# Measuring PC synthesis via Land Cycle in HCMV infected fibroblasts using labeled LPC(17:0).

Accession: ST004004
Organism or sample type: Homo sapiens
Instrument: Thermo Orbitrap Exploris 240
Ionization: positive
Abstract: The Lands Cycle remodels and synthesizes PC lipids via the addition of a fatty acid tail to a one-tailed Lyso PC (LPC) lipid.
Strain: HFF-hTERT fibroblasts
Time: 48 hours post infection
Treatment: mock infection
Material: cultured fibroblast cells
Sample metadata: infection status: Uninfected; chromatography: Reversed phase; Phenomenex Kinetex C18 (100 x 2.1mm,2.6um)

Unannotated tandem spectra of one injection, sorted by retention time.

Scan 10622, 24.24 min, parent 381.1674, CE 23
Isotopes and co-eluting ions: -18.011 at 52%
381.1667/999 | 288.7879/82 | 228.9683/179 | 203.0849/80 | 202.0776/420 | 190.0767/71 | 97.9135/75 | 91.0674/88 | 80.9548/84 | 78.0511/87

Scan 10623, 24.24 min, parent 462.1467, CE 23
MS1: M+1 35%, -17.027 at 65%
399.4125/205 | 228.9725/970 | 228.9563/393 | 202.0775/999 | 174.2031/170 | 109.0203/173

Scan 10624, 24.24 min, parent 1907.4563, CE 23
252.0343/171 | 202.0774/999 | 161.9111/166 | 152.2789/189

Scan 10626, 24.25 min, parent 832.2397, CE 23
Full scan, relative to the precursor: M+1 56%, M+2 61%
503.1062/111 | 429.0867/122 | 359.0282/128 | 355.0697/999 | 299.0621/257 | 281.0532/101 | 228.9690/175 | 221.0843/93 | 156.9233/91

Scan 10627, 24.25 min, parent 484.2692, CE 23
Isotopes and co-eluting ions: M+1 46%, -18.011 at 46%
484.2754/999 | 166.2550/447 | 139.5159/412 | 117.0985/450 | 88.1500/391 | 77.7495/502 | 54.0811/450

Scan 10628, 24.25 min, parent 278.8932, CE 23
270.9671/888 | 261.1545/857 | 163.1308/999 | 132.9212/930 | 131.0876/942

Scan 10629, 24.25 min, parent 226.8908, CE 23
226.8905/983 | 210.1868/999 | 145.7985/935 | 139.8380/701 | 75.7749/648 | 68.7993/856

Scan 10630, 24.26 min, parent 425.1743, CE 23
425.1754/999 | 311.0396/313 | 249.8264/326 | 94.0163/344

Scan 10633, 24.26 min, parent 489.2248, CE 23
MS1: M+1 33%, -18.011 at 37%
489.2249/999 | 400.9860/53 | 322.8107/49 | 297.1425/58 | 97.9343/56 | 94.0360/50 | 88.9782/89 | 58.0723/55 | 54.9190/51

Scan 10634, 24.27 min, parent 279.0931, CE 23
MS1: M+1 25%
279.0930/999 | 228.9685/76 | 170.8566/72 | 57.0748/57 | 56.0151/59

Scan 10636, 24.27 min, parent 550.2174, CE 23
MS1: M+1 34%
284.0165/999 | 125.4288/810 | 103.2160/889 | 96.4606/901 | 74.9606/895 | 61.1809/839 | 58.6757/924

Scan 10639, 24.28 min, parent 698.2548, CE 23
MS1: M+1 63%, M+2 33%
657.0128/316 | 587.3105/350 | 525.6442/314 | 523.2230/392 | 444.3674/351 | 390.2296/309 | 369.1217/416 | 228.9612/999 | 110.9277/306 | 103.9221/348 | 100.9074/289 | 77.8735/323 | 74.0453/317

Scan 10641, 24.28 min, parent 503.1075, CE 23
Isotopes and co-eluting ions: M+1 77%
448.9897/290 | 429.9387/287 | 415.0355/449 | 384.8153/308 | 302.1829/283 | 299.0617/999 | 281.0514/380 | 260.9527/283 | 228.9617/511 | 179.2283/325 | 167.0558/343 | 159.8405/283 | 78.0873/327 | 59.0207/339

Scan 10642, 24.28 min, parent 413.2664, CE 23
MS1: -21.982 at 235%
413.2664/999 | 228.9668/256 | 191.2224/181 | 157.1735/209 | 53.0479/199

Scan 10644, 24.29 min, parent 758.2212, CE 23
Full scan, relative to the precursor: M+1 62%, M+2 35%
503.1074/505 | 429.0898/484 | 415.0363/500 | 359.0291/370 | 355.0702/523 | 299.0823/101 | 299.0620/999 | 295.1033/136 | 281.0507/323 | 239.0955/203 | 225.0434/115 | 221.0849/210 | 202.0660/115 | 149.0448/83

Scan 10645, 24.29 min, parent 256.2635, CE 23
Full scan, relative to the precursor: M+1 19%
256.2633/999 | 182.2226/6

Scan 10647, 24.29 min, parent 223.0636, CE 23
223.0636/999 | 122.9627/160 | 52.9765/137

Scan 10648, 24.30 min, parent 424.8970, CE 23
311.7993/791 | 196.0518/886 | 169.9056/819 | 154.0594/999 | 133.0767/680 | 103.1005/792

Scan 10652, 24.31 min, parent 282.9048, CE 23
281.2256/900 | 272.0521/844 | 228.9678/939 | 105.0753/808 | 67.0661/999 | 65.0262/764

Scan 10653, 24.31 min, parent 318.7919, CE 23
228.9650/605 | 202.0893/999 | 90.7693/535 | 90.7657/483 | 77.6642/517 | 63.5977/480 | 58.9195/478 | 58.7663/489 | 56.8123/499

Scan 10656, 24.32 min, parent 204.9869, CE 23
204.9871/999 | 88.9783/88 | 62.9052/68

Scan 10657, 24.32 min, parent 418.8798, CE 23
359.9055/455 | 202.0893/999 | 129.0993/519 | 93.9339/508 | 83.0879/479 | 71.9398/508 | 63.9535/544

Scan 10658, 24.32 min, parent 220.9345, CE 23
220.9358/180 | 202.0893/310 | 184.9422/178 | 140.0791/162 | 90.9766/999

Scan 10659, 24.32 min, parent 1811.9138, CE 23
1031.0798/926 | 807.9460/872 | 717.2142/957 | 550.8494/970 | 374.6096/999 | 270.3958/975 | 213.4642/842 | 207.4545/802 | 199.6269/736

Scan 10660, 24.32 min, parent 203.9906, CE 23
203.9909/999 | 202.0893/203 | 199.0988/144 | 88.9780/188 | 70.0529/122

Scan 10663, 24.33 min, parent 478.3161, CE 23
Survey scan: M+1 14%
219.9069/835 | 182.3196/904 | 144.0437/733 | 139.6736/803 | 117.5837/776 | 83.0541/999

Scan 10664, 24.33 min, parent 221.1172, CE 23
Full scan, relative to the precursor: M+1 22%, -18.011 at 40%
221.1172/999 | 211.8330/55 | 165.0546/61 | 107.0217/45 | 90.9767/233 | 85.0878/51

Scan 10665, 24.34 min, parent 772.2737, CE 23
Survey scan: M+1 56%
741.1570/479 | 481.6515/583 | 228.9724/999 | 228.9580/933 | 202.0893/892 | 199.0848/485 | 88.9782/694

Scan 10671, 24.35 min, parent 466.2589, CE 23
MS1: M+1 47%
321.0041/771 | 265.2954/618 | 240.2398/561 | 202.0892/999 | 189.7805/645 | 145.9006/599

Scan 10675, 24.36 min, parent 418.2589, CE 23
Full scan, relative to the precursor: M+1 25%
352.6895/696 | 321.0500/513 | 304.3419/538 | 228.9647/999 | 152.9706/450 | 130.9017/540 | 91.8758/503
